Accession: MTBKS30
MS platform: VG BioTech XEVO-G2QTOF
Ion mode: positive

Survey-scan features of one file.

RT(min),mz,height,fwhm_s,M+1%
3.27,832.777,9.1e2,2,-
3.27,1033.347,8.7e2,2,102
3.27,449.222,7.7e2,2,-
3.27,223.063,6.4e2,1,-
3.27,425.139,6.4e2,2,-
3.27,829.298,5.7e2,2,31
3.27,133.049,1.2e3,3,-
3.27,296.106,1.0e3,1,-
3.27,822.345,6.5e2,1,39
3.27,565.218,5.8e2,1,-
3.27,247.083,1.1e3,2,-
3.27,277.092,8.8e2,3,-
3.27,211.060,7.6e2,3,-
3.27,859.234,7.6e2,2,-
3.27,205.088,7.1e2,1,-
3.27,1027.466,6.8e2,2,-
3.27,85.029,6.1e2,2,-
3.27,449.213,5.2e2,1,-
3.27,535.203,1.6e3,3,31
3.27,631.198,1.6e3,3,-
3.27,832.274,1.4e3,2,-
3.27,589.200,1.2e3,2,-
3.27,1034.347,5.8e2,1,36
3.27,428.147,5.6e2,1,24
3.27,667.241,5.6e2,1,50
3.27,430.120,5.6e2,3,-
3.27,1234.424,5.4e2,2,73
3.27,937.358,5.0e2,2,-
3.28,229.071,9.1e2,2,-
3.28,223.059,7.0e2,3,-
3.28,253.107,6.4e2,3,-
3.28,264.124,6.3e2,1,-
3.28,428.154,5.2e2,1,-
3.28,163.060,1.4e3,3,-
3.28,115.039,1.2e3,3,-
3.28,805.310,9.9e2,3,-
3.28,833.278,8.0e2,2,41
3.28,843.261,6.2e2,2,-
3.28,449.231,5.6e2,1,-
3.28,697.258,1.5e3,2,41
3.28,127.039,1.4e3,4,-
3.28,457.157,9.6e2,3,-
3.28,205.084,6.8e2,1,-
3.28,1032.854,6.6e2,1,-
3.28,843.275,5.8e2,1,-
3.28,326.140,5.5e2,1,-
3.28,271.118,8.7e2,2,-
3.28,443.126,7.9e2,1,-
3.28,85.027,5.6e2,2,-
3.28,97.028,1.6e3,3,-
3.28,296.106,9.6e2,1,-
3.28,757.216,8.2e2,2,-
3.28,565.211,7.2e2,1,-
3.28,91.054,6.7e2,2,-
3.28,858.224,1.2e3,3,-
3.28,174.076,9.6e2,2,-
3.28,247.081,9.2e2,1,-
3.28,632.200,8.6e2,2,-
3.28,449.222,8.3e2,2,-
3.29,241.070,1.2e3,2,-
3.29,425.145,6.4e2,1,-
3.29,205.088,7.0e2,1,-
3.30,425.140,5.5e2,1,-
3.30,302.125,1.5e3,2,-
3.30,85.029,5.2e2,2,-
3.30,1040.424,8.7e2,2,-
3.31,140.071,7.4e2,2,-
3.31,1029.460,7.4e2,2,40
3.31,620.268,5.4e2,1,-
3.31,206.082,8.5e2,3,-
3.32,182.081,1.6e3,3,-
3.32,1042.422,8.8e2,2,57
3.32,273.181,8.5e2,2,-
3.32,639.257,8.2e2,3,-
3.32,620.254,1.1e3,2,-
3.32,209.118,6.8e2,2,23
3.32,295.104,5.3e2,1,-
3.32,261.091,5.0e2,1,-
3.33,227.128,9.3e2,3,-
3.33,359.168,5.7e2,1,-
3.33,622.270,1.5e3,3,-
3.33,642.276,6.9e2,1,-
3.33,623.272,6.1e2,2,-
3.34,207.067,8.9e2,3,-
3.34,373.072,7.3e2,1,-
3.34,178.057,6.9e2,2,-
3.34,207.063,8.3e2,2,-
3.34,642.286,5.8e2,1,-
3.35,481.182,1.3e3,2,32
3.35,178.086,5.1e2,2,-
3.35,198.118,5.2e2,1,-
3.35,158.003,5.0e2,4,-
3.35,289.086,5.0e2,2,-
3.36,171.138,7.5e2,2,-
3.36,373.070,7.9e2,1,-
3.36,427.177,6.1e2,0,-
3.36,198.122,7.1e2,1,-
3.36,227.125,5.3e2,1,-
3.37,137.060,1.2e3,3,9
3.37,130.967,6.0e2,1,-
